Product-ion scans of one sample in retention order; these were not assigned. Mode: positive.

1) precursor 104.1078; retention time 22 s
• 58.064|84
• 59.072|8
• 60.080|100

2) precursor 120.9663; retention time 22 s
• 59.075|4
• 61.066|26
• 61.074|5
• 79.991|49
• 103.095|5
• 120.965|100

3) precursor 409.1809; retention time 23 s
• 112.894|20
• 114.892|25
• 136.940|10
• 138.939|2
• 210.872|4
• 212.870|12
• 212.971|3
• 234.914|5
• 236.916|2
• 251.034|1
• 268.831|3
• 276.903|2
• 292.871|1
• 292.886|1
• 302.750|1
• 308.849|6
• 310.848|39
• 310.939|2
• 327.118|1
• 391.159|1
• 409.181|100

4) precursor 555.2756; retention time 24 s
• 112.895|10
• 136.940|6
• 210.879|1
• 218.941|3
• 234.923|1
• 268.833|1
• 276.902|7
• 277.063|1
• 284.801|1
• 292.875|26
• 300.951|3
• 308.845|2
• 316.918|4
• 338.686|1
• 358.751|1
• 374.886|1
• 390.841|1
• 390.851|2
• 398.925|1
• 456.880|13
• 457.168|1
• 472.851|3
• 472.885|2
• 473.063|1
• 538.126|1
• 553.487|1
• 555.273|100

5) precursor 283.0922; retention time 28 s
• 58.069|14
• 88.021|9
• 96.934|5
• 96.950|18
• 102.970|28
• 114.964|87
• 116.054|15
• 119.046|30
• 136.938|16
• 154.060|6
• 162.993|27
• 171.026|18
• 195.990|10
• 206.164|7
• 222.948|14
• 227.083|10
• 239.072|14
• 264.938|15
• 265.196|15
• 283.094|100

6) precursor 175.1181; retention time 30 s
• 60.058|6
• 70.067|60
• 72.080|6
• 73.059|2
• 115.050|2
• 115.103|2
• 116.072|11
• 130.100|17
• 157.112|4
• 158.090|4
• 158.095|2
• 175.119|100

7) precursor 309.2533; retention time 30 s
• 84.080|2
• 123.117|15
• 125.068|3
• 126.059|2
• 170.116|2
• 191.120|2
• 208.146|4
• 209.128|12
• 218.130|11
• 236.164|26
• 292.202|100
• 309.254|82

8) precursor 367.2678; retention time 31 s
• 112.893|3
• 165.074|13
• 195.033|4
• 202.972|4
• 224.137|13
• 266.154|9
• 267.140|2
• 284.962|4
• 285.109|3
• 285.145|3
• 308.195|51
• 318.183|20
• 332.196|14
• 349.275|14
• 350.210|100
• 350.246|18

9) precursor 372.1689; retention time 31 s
• 177.085|2
• 244.169|2
• 311.145|2
• 355.083|3
• 355.112|17
• 355.228|4
• 356.210|40
• 357.216|3
• 372.171|100

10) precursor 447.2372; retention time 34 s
• 59.063|28
• 60.057|1
• 60.064|7
• 105.073|3
• 146.975|2
• 195.040|4
• 324.107|2
• 346.133|2
• 387.172|2
• 412.213|1
• 430.192|3
• 430.205|1
• 447.239|100

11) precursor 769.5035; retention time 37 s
• 376.259|100
• 377.263|92
• 393.286|57
• 394.289|57
• 752.513|17

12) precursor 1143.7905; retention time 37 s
• 376.260|54
• 393.286|100
• 751.509|30
• 768.537|74
• 1143.787|17

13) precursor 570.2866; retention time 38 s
• 116.968|13
• 134.978|3
• 195.037|93
• 376.258|4
• 570.287|100

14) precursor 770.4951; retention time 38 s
• 376.260|66
• 377.263|100
• 378.265|55
• 393.286|34
• 394.289|54
• 395.291|32
• 753.514|16

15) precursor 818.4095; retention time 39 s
• 119.086|12
• 135.081|2
• 267.118|3
• 281.137|7
• 387.179|21
• 404.205|12
• 415.212|100
• 432.238|46
• 442.264|4
• 443.265|4
• 818.406|19

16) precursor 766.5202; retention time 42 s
• 374.245|15
• 376.259|100
• 393.287|58
• 454.167|2
• 749.496|13
• 766.513|7

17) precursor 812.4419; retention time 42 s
• 336.229|15
• 376.258|28
• 393.287|12
• 398.241|96
• 414.222|2
• 420.285|100
• 435.314|3
• 436.316|4
• 437.312|43
• 795.529|11
• 812.446|20

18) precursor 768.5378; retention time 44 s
• 376.260|100
• 393.286|55
• 751.510|8
• 768.534|16

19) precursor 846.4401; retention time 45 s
• 119.086|11
• 135.081|3
• 281.140|7
• 376.258|2
• 415.211|100
• 430.212|3
• 431.211|4
• 432.236|42
• 846.437|15

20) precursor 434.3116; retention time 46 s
• 59.062|12
• 119.085|7
• 120.090|5
• 121.092|1
• 135.079|3
• 136.084|3
• 137.088|1
• 281.141|1
• 282.142|1
• 283.146|2
• 308.197|1
• 332.230|1
• 374.245|5
• 375.193|1
• 376.257|2
• 417.218|19
• 434.313|100

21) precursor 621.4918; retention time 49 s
• 212.233|4
• 230.247|100
• 450.298|3
• 568.325|4
• 586.311|8
• 621.492|66

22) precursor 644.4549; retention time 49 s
• 59.065|5
• 195.037|3
• 222.982|4
• 230.249|100
• 398.252|5
• 450.306|30
• 609.300|3
• 627.407|5
• 627.453|12

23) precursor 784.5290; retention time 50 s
• 308.199|2
• 370.296|6
• 374.242|3
• 376.259|100
• 392.254|31
• 393.286|58
• 409.282|3
• 767.505|13
• 784.527|17

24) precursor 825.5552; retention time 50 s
• 59.062|3
• 376.262|3
• 392.254|6
• 393.259|6
• 394.268|6
• 432.215|3
• 434.313|100
• 450.304|32
• 765.298|3
• 825.551|14

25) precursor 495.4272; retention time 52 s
• 59.063|13
• 195.033|4
• 292.194|3
• 301.282|5
• 306.279|5
• 319.197|2
• 357.242|2
• 374.936|12
• 374.996|3
• 384.316|2
• 392.937|4
• 393.260|4
• 394.266|3
• 415.286|5
• 417.130|4
• 435.091|3
• 435.148|2
• 435.199|4
• 437.190|8
• 437.374|27
• 450.247|3
• 451.263|5
• 460.315|2
• 466.284|2
• 477.330|5
• 478.288|5
• 478.328|7
• 495.423|100

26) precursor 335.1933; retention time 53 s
• 59.064|25
• 98.979|3
• 137.098|10
• 195.038|37
• 216.946|9
• 247.014|5
• 256.966|70
• 274.974|10
• 317.222|16
• 335.196|100

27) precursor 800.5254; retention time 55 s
• 308.197|9
• 372.310|3
• 374.244|7
• 392.254|100
• 409.287|20
• 414.219|5
• 738.153|2
• 738.406|14
• 783.499|22

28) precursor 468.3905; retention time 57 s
• 86.099|6
• 104.106|8
• 133.083|10
• 177.117|3
• 184.074|100
• 274.276|3
• 283.177|9
• 285.232|9
• 409.234|39
• 411.302|4
• 433.293|2
• 450.293|21
• 451.358|11
• 468.384|14

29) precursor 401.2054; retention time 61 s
• 59.062|100
• 296.957|16
• 301.136|5
• 340.975|3
• 358.985|4
• 401.202|67

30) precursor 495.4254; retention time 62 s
• 59.064|28
• 125.003|4
• 184.073|100
• 185.077|41
• 195.035|2
• 195.046|7
• 216.954|5
• 259.067|9
• 331.164|3
• 345.199|10
• 357.237|7
• 374.930|10
• 374.942|5
• 392.952|14
• 393.182|14
• 412.965|22
• 413.214|11
• 437.374|20
• 446.281|19
• 451.248|8
• 466.274|8
• 495.426|90

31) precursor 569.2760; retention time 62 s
• 59.063|8
• 59.076|1
• 195.032|1
• 291.227|1
• 292.236|1
• 393.156|1
• 448.982|1
• 449.002|1
• 465.206|1
• 489.317|16
• 560.374|1
• 569.273|100

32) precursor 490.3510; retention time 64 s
• 93.070|2
• 146.979|1
• 195.032|3
• 263.161|3
• 296.255|5
• 329.205|3
• 431.217|16
• 434.247|10
• 434.261|20
• 449.275|13
• 476.802|3
• 478.321|51
• 478.356|3
• 490.354|100

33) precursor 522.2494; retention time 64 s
• 105.070|20
• 111.046|3
• 119.053|8
• 129.056|3
• 261.000|6
• 265.111|9
• 337.026|2
• 337.279|9
• 383.155|3
• 385.152|17
• 393.081|8
• 449.149|35
• 505.220|100
• 522.256|38

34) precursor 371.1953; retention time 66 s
• 59.063|100
• 116.968|7
• 195.033|10
• 268.262|30
• 268.946|3
• 275.279|3
• 293.006|6
• 311.003|3
• 335.298|6
• 354.224|3
• 371.195|41

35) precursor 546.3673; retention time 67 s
• 71.088|2
• 87.046|2
• 89.061|6
• 121.065|5
• 133.083|4
• 165.091|3
• 177.111|7
• 184.072|3
• 195.037|3
• 205.085|3
• 209.117|4
• 247.203|6
• 291.225|6
• 343.208|3
• 351.116|2
• 365.151|2
• 366.147|13
• 384.164|16
• 402.173|5
• 426.105|3
• 426.179|9
• 443.184|4
• 449.257|3
• 462.186|4
• 474.787|4
• 529.396|3
• 537.863|34
• 546.372|100

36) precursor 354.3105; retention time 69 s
• 59.062|82
• 85.099|3
• 98.974|10
• 101.038|7
• 121.098|7
• 161.057|4
• 161.136|4
• 175.136|20
• 271.941|8
• 311.004|17
• 319.165|6
• 319.261|18
• 336.297|18
• 337.234|54
• 337.278|42
• 337.313|18
• 354.308|100

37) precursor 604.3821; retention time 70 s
• 177.127|29
• 207.100|20
• 263.164|42
• 441.319|3
• 475.236|27
• 531.293|12
• 587.364|4
• 604.380|100

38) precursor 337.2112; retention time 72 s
• 59.063|100
• 172.944|3
• 216.949|15
• 234.954|4
• 256.962|2
• 276.951|3
• 277.279|4
• 279.097|10
• 337.214|37

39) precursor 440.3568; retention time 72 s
• 57.073|1
• 89.064|5
• 93.073|2
• 133.087|5
• 177.111|6
• 180.980|4
• 185.190|4
• 229.216|3
• 239.144|4
• 273.238|4
• 283.179|14
• 335.275|2
• 379.957|2
• 423.327|47
• 440.354|100

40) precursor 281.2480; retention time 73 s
• 55.056|3
• 98.976|8
• 100.970|3
• 100.980|15
• 107.092|3
• 117.071|4
• 121.030|13
• 123.032|7
• 149.023|33
• 150.026|64
• 151.028|100
• 151.049|3
• 151.054|5
• 158.995|4
• 159.031|4
• 160.996|5
• 177.080|4
• 205.093|7
• 207.094|26
• 221.052|3
• 245.238|4
• 263.206|5
• 281.247|5

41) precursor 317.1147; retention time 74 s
• 59.062|4
• 82.092|2
• 83.088|1
• 98.973|2
• 136.937|2
• 136.948|1
• 172.941|4
• 196.917|7
• 196.951|24
• 214.955|5
• 254.199|5
• 256.928|8
• 256.966|45
• 274.971|13
• 281.245|5
• 317.115|100

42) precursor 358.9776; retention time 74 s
• 59.991|6
• 88.024|12
• 116.054|21
• 136.930|15
• 154.944|3
• 178.979|12
• 196.953|5
• 211.959|2
• 214.954|3
• 216.952|4
• 217.023|4
• 239.003|5
• 239.971|3
• 257.006|1
• 298.939|3
• 298.950|5
• 338.972|6
• 342.096|10
• 358.981|100

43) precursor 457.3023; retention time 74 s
• 59.063|33
• 256.973|3
• 294.956|2
• 314.992|13
• 316.988|1
• 336.943|4
• 336.971|4
• 337.204|13
• 355.211|1
• 396.994|8
• 399.251|15
• 399.324|3
• 457.304|100

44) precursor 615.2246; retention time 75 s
• 119.085|11
• 377.040|19
• 421.226|5
• 446.881|5
• 455.102|49
• 494.145|5
• 495.129|61
• 495.152|5
• 553.110|16
• 573.149|27
• 573.180|100
• 615.232|25

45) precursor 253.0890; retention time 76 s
• 59.063|46
• 88.936|2
• 114.953|3
• 116.968|65
• 134.979|6
• 152.989|3
• 195.036|100
• 236.175|2
• 253.086|16

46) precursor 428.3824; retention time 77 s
• 59.064|49
• 121.101|4
• 355.208|10
• 393.237|14
• 411.159|4
• 411.179|4
• 428.380|100

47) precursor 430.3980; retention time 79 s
• 59.063|45
• 85.030|8
• 123.116|2
• 145.044|4
• 195.031|5
• 251.234|3
• 371.059|5
• 371.271|9
• 372.076|5
• 395.293|5
• 412.352|7
• 413.219|2
• 415.240|5
• 430.402|100

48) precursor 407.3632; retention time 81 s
• 59.063|2
• 81.073|1
• 123.119|10
• 149.045|6
• 150.047|7
• 168.052|1
• 207.034|11
• 208.028|6
• 208.039|4
• 209.011|1
• 210.008|2
• 210.017|1
• 223.063|15
• 224.065|11
• 225.039|4
• 226.047|5
• 265.016|1
• 268.227|2
• 281.050|9
• 282.053|14
• 298.086|7
• 300.059|5
• 334.276|22
• 346.960|2
• 390.123|7
• 390.265|2
• 407.365|100

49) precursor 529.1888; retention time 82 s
• 93.082|5
• 119.085|8
• 333.082|10
• 339.287|10
• 340.303|9
• 387.293|37
• 388.295|100
• 398.903|11
• 411.124|37
• 451.144|3
• 466.893|6
• 486.934|6
• 529.191|97

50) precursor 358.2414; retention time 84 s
• 55.023|4
• 109.103|3
• 115.039|8
• 152.064|6
• 165.064|5
• 165.076|9
• 166.075|4
• 193.122|21
• 196.919|6
• 221.119|14
• 221.192|5
• 225.149|5
• 229.040|6
• 238.010|4
• 238.018|5
• 247.053|15
• 249.190|11
• 251.046|8
• 253.141|21
• 256.966|29
• 274.974|15
• 277.179|7
• 281.212|22
• 309.207|49
• 323.296|5
• 340.007|5
• 341.092|100
• 341.245|5

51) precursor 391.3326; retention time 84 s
• 59.063|1
• 81.075|1
• 116.969|2
• 117.973|1
• 119.084|1
• 123.119|2
• 140.146|1
• 149.022|17
• 167.038|4
• 174.092|2
• 192.101|1
• 195.043|2
• 197.036|6
• 216.127|2
• 246.228|1
• 271.938|1
• 318.242|39
• 318.271|1
• 329.956|1
• 356.295|3
• 391.331|100

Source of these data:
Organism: Mus musculus
Material: Sciatic Nerve
Method: positive ion mode
Genotype: db/db diabetic
Health: diabetic
Study: Metabolomics Workbench ST000667 - GNPS - Diabetic Microvascular Plasma/Tissue Comparison
